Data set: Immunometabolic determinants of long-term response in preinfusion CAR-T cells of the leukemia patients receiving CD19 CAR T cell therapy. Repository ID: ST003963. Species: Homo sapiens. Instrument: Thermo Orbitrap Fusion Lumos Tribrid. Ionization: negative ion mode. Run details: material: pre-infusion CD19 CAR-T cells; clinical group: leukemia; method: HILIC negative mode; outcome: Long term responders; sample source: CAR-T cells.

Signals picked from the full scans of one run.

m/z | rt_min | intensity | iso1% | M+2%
159.8452 | 5.14 | 6.2e4 | - | -
213.0170 | 5.14 | 5.6e4 | - | -
176.9613 | 5.14 | 5.1e4 | - | -
321.0646 | 5.14 | 4.8e4 | - | -
266.9242 | 5.14 | 4.4e4 | - | -
184.9274 | 5.14 | 4.2e4 | - | -
265.0376 | 5.14 | 4.1e4 | - | -
165.8372 | 5.14 | 4.0e4 | - | -
300.0674 | 5.14 | 4.0e4 | - | -
176.8365 | 5.14 | 3.9e4 | - | -
154.8688 | 5.14 | 3.8e4 | - | -
173.9679 | 5.14 | 3.7e4 | - | -
278.9748 | 5.14 | 3.5e4 | - | -
217.0115 | 5.14 | 3.5e4 | - | -
259.1186 | 5.14 | 3.4e4 | - | -
254.9386 | 5.14 | 3.4e4 | - | -
222.9908 | 5.14 | 3.3e4 | - | -
156.8658 | 5.14 | 3.2e4 | - | -
150.8867 | 5.14 | 3.2e4 | - | -
301.8628 | 5.14 | 2.7e4 | - | -
146.8668 | 5.15 | 2.3e5 | - | -
239.9054 | 5.15 | 2.2e5 | 13 | 65
144.8697 | 5.15 | 2.1e5 | - | -
166.8355 | 5.15 | 1.9e5 | - | -
202.0609 | 5.15 | 1.8e5 | - | -
371.1045 | 5.15 | 1.7e5 | 14 | 32
191.0198 | 5.15 | 1.3e5 | - | -
201.8029 | 5.15 | 1.2e5 | - | -
182.9300 | 5.15 | 1.0e5 | - | -
172.8424 | 5.15 | 1.0e5 | - | -
174.8395 | 5.15 | 1.0e5 | - | -
157.0367 | 5.15 | 8.5e4 | - | -
168.9142 | 5.15 | 8.3e4 | - | -
195.0450 | 5.15 | 7.6e4 | - | -
148.8638 | 5.15 | 7.5e4 | - | -
96.9221 | 5.15 | 7.3e4 | - | -
168.8323 | 5.15 | 6.5e4 | - | -
398.1041 | 5.15 | 6.3e4 | - | -
217.8579 | 5.15 | 6.2e4 | - | -
215.8606 | 5.15 | 6.2e4 | - | -
193.8154 | 5.15 | 5.6e4 | - | -
110.8991 | 5.15 | 5.2e4 | - | -
163.8398 | 5.15 | 5.2e4 | - | -
342.0779 | 5.15 | 4.6e4 | - | -
469.1413 | 5.15 | 4.2e4 | - | -
157.8629 | 5.15 | 4.1e4 | - | -
150.0422 | 5.15 | 4.0e4 | - | -
442.1419 | 5.15 | 3.8e4 | - | -
335.0804 | 5.15 | 3.7e4 | - | -
201.3519 | 5.15 | 3.6e4 | - | -
244.8769 | 5.15 | 3.6e4 | - | -
129.9944 | 5.15 | 3.5e4 | - | -
191.8164 | 5.15 | 3.4e4 | - | -
151.0262 | 5.15 | 3.4e4 | - | -
186.9335 | 5.15 | 3.4e4 | - | -
328.0623 | 5.15 | 3.1e4 | - | -
220.9709 | 5.15 | 2.9e4 | - | -
199.9547 | 5.15 | 2.8e4 | - | -
204.8247 | 5.15 | 2.8e4 | - | -
108.9020 | 5.16 | 8.6e4 | - | -
219.8551 | 5.16 | 6.4e4 | - | -
170.9112 | 5.16 | 5.1e4 | - | -
242.8799 | 5.16 | 3.9e4 | - | -
134.8654 | 5.16 | 3.5e4 | - | -
157.9083 | 5.16 | 2.9e4 | - | -
221.8522 | 5.17 | 5.4e4 | - | -
132.8679 | 5.17 | 5.2e4 | - | -
116.0040 | 5.17 | 4.4e4 | - | -
155.9112 | 5.17 | 3.9e4 | - | -
164.8363 | 5.18 | 2.3e5 | - | -
202.0612 | 5.18 | 9.1e4 | - | -
118.0011 | 5.18 | 3.4e4 | - | -
312.9086 | 5.22 | 5.0e4 | - | -
329.9227 | 5.22 | 2.6e4 | - | -
330.9192 | 5.23 | 8.4e4 | 28 | 47
276.9317 | 5.23 | 6.4e4 | - | -
254.9387 | 5.26 | 2.6e4 | - | -
258.9211 | 5.28 | 6.1e4 | - | -
202.0879 | 5.29 | 2.2e5 | - | -
202.0892 | 5.29 | 1.6e5 | - | -
112.9880 | 5.29 | 3.4e4 | - | -
202.0579 | 5.34 | 4.0e4 | - | -
166.1325 | 5.36 | 1.8e5 | 10 | -
116.0100 | 5.36 | 9.3e4 | - | -
158.8468 | 5.36 | 5.7e4 | - | -
201.6853 | 5.38 | 3.7e4 | - | -
174.8610 | 5.39 | 2.7e4 | - | -
178.8588 | 5.41 | 2.7e4 | - | -
128.9993 | 5.41 | 2.0e5 | - | -
130.9963 | 5.41 | 1.4e5 | - | -
223.0289 | 5.41 | 1.1e5 | - | -
225.0260 | 5.41 | 1.0e5 | - | -
202.0899 | 5.42 | 1.6e5 | - | -
175.0248 | 5.42 | 4.1e4 | - | -
227.0232 | 5.42 | 3.8e4 | - | -
166.8356 | 5.42 | 3.7e4 | - | -
309.1014 | 5.42 | 3.0e4 | - | -
180.8597 | 5.44 | 3.6e4 | - | -
177.8601 | 5.45 | 2.9e4 | - | -
88.0063 | 5.45 | 2.7e4 | - | -
166.8358 | 5.46 | 3.7e4 | - | -
303.0503 | 5.47 | 1.9e5 | 10 | 31
135.0313 | 5.48 | 4.0e4 | - | -
152.1170 | 5.49 | 5.9e4 | - | -
136.9912 | 5.51 | 8.7e4 | - | -
199.0364 | 5.51 | 6.6e4 | - | -
197.0127 | 5.51 | 3.7e4 | - | -
202.4730 | 5.51 | 3.2e4 | - | -
131.0351 | 5.52 | 2.7e5 | 7 | -
133.0522 | 5.52 | 7.6e4 | - | -
156.0303 | 5.52 | 6.6e4 | - | -
150.0675 | 5.52 | 6.0e4 | - | -
105.0194 | 5.54 | 1.1e5 | - | -
122.0479 | 5.54 | 5.3e4 | - | -
136.0518 | 5.54 | 2.8e4 | - | -
202.0896 | 5.55 | 1.2e5 | - | -
94.9906 | 5.55 | 9.8e4 | - | -
197.9735 | 5.55 | 5.6e4 | - | -
155.0098 | 5.55 | 3.3e4 | - | -
131.0351 | 5.56 | 2.9e5 | - | -
77.0546 | 5.56 | 1.3e5 | - | -
170.0460 | 5.56 | 4.1e4 | - | -
89.0075 | 5.56 | 4.0e4 | - | -
133.0144 | 5.57 | 5.3e4 | - | -
104.0100 | 5.57 | 3.6e4 | - | -
132.0303 | 5.57 | 3.1e4 | - | -
142.0510 | 5.58 | 8.0e4 | - | -
100.0405 | 5.58 | 2.7e4 | - | -
94.9951 | 5.59 | 5.0e4 | - | -
114.0027 | 5.59 | 4.1e4 | - | -
102.0277 | 5.59 | 3.3e4 | - | -
140.9760 | 5.60 | 2.3e5 | - | -
87.9727 | 5.60 | 1.8e5 | - | -
195.9764 | 5.60 | 1.2e5 | - | -
193.9793 | 5.60 | 9.7e4 | - | -
123.9494 | 5.60 | 9.5e4 | - | -
207.1048 | 5.60 | 5.1e4 | - | -
108.9199 | 5.60 | 4.5e4 | - | -
288.7784 | 5.60 | 3.7e4 | - | -
301.9828 | 5.60 | 2.9e4 | - | -
462.9898 | 5.60 | 2.8e4 | - | -
248.9795 | 5.60 | 2.7e4 | - | -
72.9432 | 5.61 | 2.8e5 | - | -
142.9730 | 5.61 | 2.4e5 | - | -
89.9697 | 5.61 | 1.3e5 | - | -
125.9465 | 5.61 | 9.2e4 | - | -
106.0777 | 5.61 | 7.3e4 | - | -
144.9701 | 5.61 | 6.6e4 | - | -
106.9229 | 5.61 | 4.5e4 | - | -
74.9402 | 5.61 | 4.4e4 | - | -
202.0529 | 5.61 | 4.0e4 | - | -
134.0362 | 5.61 | 3.6e4 | - | -
127.9436 | 5.61 | 3.2e4 | - | -
168.9895 | 5.61 | 2.8e4 | - | -
130.0511 | 5.63 | 7.4e4 | - | -
74.0247 | 5.63 | 4.7e4 | - | -
96.9876 | 5.63 | 4.6e4 | - | -
103.0038 | 5.63 | 2.2e5 | - | -
120.0605 | 5.63 | 1.2e5 | - | -
173.0820 | 5.63 | 8.7e4 | - | -
187.0978 | 5.63 | 8.2e4 | - | -
104.0101 | 5.63 | 6.3e4 | - | -
132.9544 | 5.63 | 4.9e4 | - | -
162.9825 | 5.63 | 4.4e4 | - | -
144.9919 | 5.63 | 3.9e4 | - | -
130.9574 | 5.64 | 1.1e5 | - | -
144.0303 | 5.64 | 5.1e4 | - | -
159.0300 | 5.64 | 4.0e4 | - | -
116.0099 | 5.65 | 1.6e5 | - | -
288.9089 | 5.65 | 1.1e5 | - | -
213.8797 | 5.65 | 7.0e4 | - | -
116.0040 | 5.65 | 4.1e4 | - | -
212.9279 | 5.65 | 3.3e4 | - | -
160.9356 | 5.66 | 7.2e4 | - | -
150.0422 | 5.66 | 7.0e4 | - | -
243.8996 | 5.66 | 3.6e4 | - | -
96.9696 | 5.67 | 2.8e5 | - | -
201.8027 | 5.67 | 1.3e5 | - | -
78.9591 | 5.67 | 1.1e5 | - | -
132.9464 | 5.67 | 5.8e4 | - | -
219.8551 | 5.67 | 4.4e4 | - | -
138.8901 | 5.67 | 3.8e4 | - | -
176.8366 | 5.67 | 3.5e4 | - | -
76.0121 | 5.67 | 3.0e4 | - | -
132.9002 | 5.68 | 1.9e5 | - | -
108.9020 | 5.68 | 1.5e5 | - | -
173.0455 | 5.68 | 7.0e4 | - | -
144.8697 | 5.68 | 5.5e4 | - | -
295.0853 | 5.68 | 3.9e4 | - | -
161.8425 | 5.68 | 3.4e4 | - | -
115.0401 | 5.69 | 3.0e5 | 6 | -
194.9061 | 5.69 | 3.0e5 | - | -
345.0594 | 5.69 | 3.0e5 | 12 | 33
202.0644 | 5.69 | 2.6e5 | - | -
173.0042 | 5.69 | 2.2e5 | - | -
195.0450 | 5.69 | 1.1e5 | - | -
110.8991 | 5.69 | 1.1e5 | - | -
215.0923 | 5.69 | 9.3e4 | - | -
164.8394 | 5.69 | 8.1e4 | - | -
268.8008 | 5.69 | 7.5e4 | - | -
442.1420 | 5.69 | 7.2e4 | - | -
202.0561 | 5.69 | 6.4e4 | - | -
202.4745 | 5.69 | 6.0e4 | - | -
236.9528 | 5.69 | 4.9e4 | - | -
129.9944 | 5.69 | 4.8e4 | - | -
146.8668 | 5.69 | 4.8e4 | - | -
363.0701 | 5.69 | 4.6e4 | - | -
231.0875 | 5.69 | 4.4e4 | - | -
221.1546 | 5.69 | 4.2e4 | - | -
469.1416 | 5.69 | 4.0e4 | - | -
166.8359 | 5.69 | 3.8e4 | - | -
245.1031 | 5.69 | 3.7e4 | - | -
318.0612 | 5.69 | 3.6e4 | - | -
167.0360 | 5.69 | 3.3e4 | - | -
513.1789 | 5.69 | 3.0e4 | - | -
178.2926 | 5.69 | 2.9e4 | - | -
244.8927 | 5.69 | 2.9e4 | - | -
286.7720 | 5.69 | 2.6e4 | - | -
239.9054 | 5.70 | 2.5e5 | 10 | 65
371.1047 | 5.70 | 1.9e5 | 15 | 37
191.0198 | 5.70 | 1.7e5 | - | -
96.9221 | 5.70 | 1.5e5 | - | -
293.1759 | 5.70 | 1.4e5 | - | -
137.9406 | 5.70 | 1.2e5 | - | -
152.8837 | 5.70 | 9.2e4 | - | -
150.8867 | 5.70 | 8.3e4 | - | -
172.8425 | 5.70 | 8.1e4 | - | -
174.8396 | 5.70 | 7.3e4 | - | -
321.0647 | 5.70 | 7.1e4 | - | -
215.8607 | 5.70 | 7.0e4 | - | -
398.1044 | 5.70 | 6.7e4 | - | -
184.9381 | 5.70 | 6.6e4 | - | -
170.8332 | 5.70 | 6.3e4 | - | -
270.7979 | 5.70 | 6.2e4 | - | -
220.9709 | 5.70 | 5.7e4 | - | -
210.8420 | 5.70 | 5.4e4 | - | -
276.9779 | 5.70 | 5.4e4 | - | -
236.1054 | 5.70 | 5.3e4 | - | -
202.0470 | 5.70 | 5.2e4 | - | -
157.8628 | 5.70 | 5.1e4 | - | -
217.8580 | 5.70 | 5.0e4 | - | -
242.8964 | 5.70 | 4.9e4 | - | -
267.0541 | 5.70 | 4.9e4 | - | -
300.0676 | 5.70 | 4.8e4 | - | -
157.0256 | 5.70 | 4.8e4 | - | -
208.8449 | 5.70 | 4.6e4 | - | -
260.0708 | 5.70 | 4.5e4 | - | -
226.0213 | 5.70 | 4.4e4 | - | -
284.7749 | 5.70 | 4.3e4 | - | -
172.8304 | 5.70 | 4.3e4 | - | -
170.0823 | 5.70 | 4.1e4 | - | -
266.8038 | 5.70 | 4.1e4 | - | -
213.0170 | 5.70 | 4.1e4 | - | -
131.9915 | 5.70 | 4.0e4 | - | -
540.1789 | 5.70 | 4.0e4 | - | -
224.0243 | 5.70 | 3.9e4 | - | -
156.8658 | 5.70 | 3.9e4 | - | -
265.0376 | 5.70 | 3.6e4 | - | -
154.8808 | 5.70 | 3.5e4 | - | -
238.9127 | 5.70 | 3.5e4 | - | -
186.9335 | 5.70 | 3.0e4 | - | -
363.1117 | 5.70 | 2.9e4 | - | -
212.8392 | 5.70 | 2.9e4 | - | -
217.1080 | 5.70 | 2.9e4 | - | -
151.8742 | 5.70 | 2.8e4 | - | -
228.1603 | 5.70 | 2.8e4 | - | -
220.8869 | 5.70 | 2.7e4 | - | -
398.1234 | 5.70 | 2.7e4 | - | -
135.9451 | 5.71 | 3.0e5 | - | -
275.0358 | 5.71 | 2.1e5 | - | -
277.0328 | 5.71 | 7.6e4 | - | -
253.8268 | 5.71 | 6.1e4 | - | -
154.8688 | 5.71 | 6.0e4 | - | -
335.0805 | 5.71 | 5.3e4 | - | -
242.1762 | 5.71 | 5.2e4 | - | -
342.0780 | 5.71 | 3.8e4 | - | -
328.0625 | 5.71 | 3.6e4 | - | -
242.8799 | 5.71 | 2.9e4 | - | -
246.9134 | 5.71 | 2.9e4 | - | -
301.0516 | 5.71 | 2.8e4 | - | -
195.1143 | 5.71 | 2.6e4 | - | -
219.8454 | 5.72 | 1.3e5 | - | -
221.8423 | 5.72 | 8.6e4 | - | -
256.8220 | 5.72 | 6.7e4 | - | -
258.8189 | 5.72 | 6.5e4 | - | -
134.9000 | 5.72 | 5.5e4 | - | -
128.0102 | 5.72 | 5.2e4 | - | -
193.8156 | 5.72 | 4.9e4 | - | -
261.8132 | 5.72 | 4.5e4 | - | -
147.0300 | 5.72 | 4.4e4 | - | -
299.8660 | 5.72 | 3.5e4 | - | -
171.0412 | 5.72 | 3.5e4 | - | -
232.8535 | 5.72 | 3.3e4 | - | -
182.9300 | 5.72 | 3.2e4 | - | -
126.0310 | 5.72 | 3.0e4 | - | -
177.9132 | 5.72 | 2.8e4 | - | -
266.9241 | 5.72 | 2.7e4 | - | -
115.0037 | 5.72 | 3.0e5 | - | -
202.0899 | 5.72 | 2.7e5 | - | -
116.0100 | 5.72 | 2.2e5 | - | -
265.9469 | 5.72 | 1.7e5 | - | -
261.8923 | 5.72 | 1.1e5 | - | -
297.8690 | 5.72 | 4.1e4 | - | -
282.9846 | 5.72 | 3.6e4 | - | -
321.0529 | 5.73 | 4.2e4 | - | -
315.8335 | 5.73 | 3.5e4 | - | -
250.0478 | 5.73 | 3.5e4 | - | -
128.9993 | 5.74 | 2.1e5 | - | -
130.9963 | 5.74 | 1.4e5 | - | -
319.0560 | 5.74 | 8.2e4 | - | -
413.0859 | 5.74 | 6.5e4 | - | -
317.0589 | 5.74 | 5.6e4 | - | -
507.1154 | 5.74 | 5.3e4 | - | -
509.1126 | 5.74 | 4.4e4 | - | -
411.0887 | 5.74 | 4.0e4 | - | -
415.0829 | 5.74 | 3.7e4 | - | -
132.9933 | 5.74 | 2.6e4 | - | -
297.8228 | 5.75 | 1.6e5 | - | -
227.0231 | 5.75 | 1.1e5 | - | -
333.7996 | 5.75 | 6.5e4 | - | -
97.9651 | 5.75 | 3.1e4 | - | -
505.1186 | 5.75 | 2.8e4 | - | -
337.7935 | 5.75 | 2.7e4 | - | -
175.0013 | 5.76 | 8.4e4 | - | -
335.7967 | 5.76 | 6.2e4 | - | -
215.0145 | 5.76 | 5.2e4 | - | -
120.0166 | 5.76 | 4.3e4 | - | -
97.0659 | 5.76 | 3.8e4 | - | -
265.0747 | 5.76 | 2.9e4 | - | -
109.0408 | 5.77 | 5.6e4 | - | -
287.9760 | 5.77 | 3.2e4 | - | -
72.9931 | 5.78 | 3.1e5 | - | -
221.0307 | 5.78 | 7.8e4 | - | -
263.9400 | 5.78 | 6.6e4 | - | -
252.9785 | 5.79 | 1.2e5 | - | -
251.9812 | 5.79 | 3.4e4 | - | -
288.9089 | 5.80 | 2.3e5 | - | -
209.9340 | 5.80 | 1.7e5 | 11 | 39
235.9536 | 5.80 | 1.1e5 | - | -
202.0613 | 5.80 | 9.6e4 | - | -
287.9116 | 5.80 | 8.2e4 | - | -
272.8832 | 5.80 | 6.8e4 | - | -
212.9279 | 5.80 | 5.8e4 | - | -
336.8988 | 5.80 | 4.9e4 | - | -
328.9591 | 5.80 | 4.1e4 | - | -
289.9084 | 5.80 | 3.4e4 | - | -
255.8806 | 5.80 | 3.1e4 | - | -
257.9835 | 5.80 | 2.9e4 | - | -
196.0254 | 5.80 | 2.8e4 | - | -
268.9013 | 5.81 | 4.1e4 | - | -
174.9340 | 5.82 | 2.8e4 | - | -
182.9886 | 5.83 | 7.4e4 | - | -
259.8161 | 5.84 | 2.3e5 | - | -
116.0100 | 5.84 | 1.8e5 | - | -
189.0341 | 5.84 | 1.0e5 | - | -
315.8334 | 5.84 | 6.8e4 | - | -
221.8423 | 5.84 | 5.9e4 | - | -
155.0463 | 5.84 | 5.6e4 | - | -
239.9055 | 5.84 | 5.1e4 | - | -
256.8219 | 5.84 | 4.7e4 | - | -
71.0138 | 5.84 | 4.0e4 | - | -
157.8628 | 5.84 | 3.1e4 | - | -
135.9025 | 5.84 | 2.7e4 | - | -
213.8796 | 5.85 | 1.8e5 | - | -
197.8083 | 5.85 | 1.5e5 | - | -
195.8111 | 5.85 | 1.1e5 | - | -
219.8454 | 5.85 | 9.8e4 | - | -
177.9032 | 5.85 | 8.5e4 | - | -
261.8923 | 5.85 | 7.9e4 | - | -
199.8055 | 5.85 | 6.7e4 | - | -
160.9356 | 5.85 | 6.6e4 | - | -
201.0773 | 5.85 | 5.1e4 | - | -
258.8189 | 5.85 | 4.8e4 | - | -
253.8267 | 5.85 | 4.1e4 | - | -
317.8306 | 5.85 | 3.8e4 | - | -
241.9024 | 5.85 | 3.1e4 | - | -
118.9269 | 5.85 | 2.9e4 | - | -
154.9283 | 5.85 | 2.9e4 | - | -
261.8131 | 5.85 | 2.7e4 | - | -
215.8767 | 5.86 | 7.3e4 | - | -
214.8795 | 5.86 | 3.3e4 | - | -
109.9421 | 5.86 | 2.7e4 | - | -
73.0295 | 5.88 | 2.0e5 | - | -
186.0773 | 5.88 | 8.9e4 | - | -
114.9341 | 5.89 | 4.7e4 | - | -
293.0029 | 5.89 | 3.7e4 | - | -
91.0302 | 5.90 | 1.2e5 | - | -
219.9499 | 5.90 | 2.8e4 | - | -
150.8867 | 5.90 | 7.2e4 | - | -
154.8808 | 5.90 | 2.7e4 | - | -
115.0037 | 5.91 | 3.0e5 | - | -
184.9381 | 5.91 | 5.8e4 | - | -
208.8449 | 5.91 | 5.4e4 | - | -
116.0099 | 5.92 | 1.5e5 | - | -
117.9287 | 5.92 | 1.1e5 | - | -
255.9267 | 5.92 | 3.5e4 | - | -
272.7951 | 5.92 | 3.0e4 | - | -
119.9470 | 5.93 | 2.3e5 | - | -
99.9258 | 5.93 | 6.4e4 | - | -
317.0645 | 5.93 | 4.4e4 | - | -
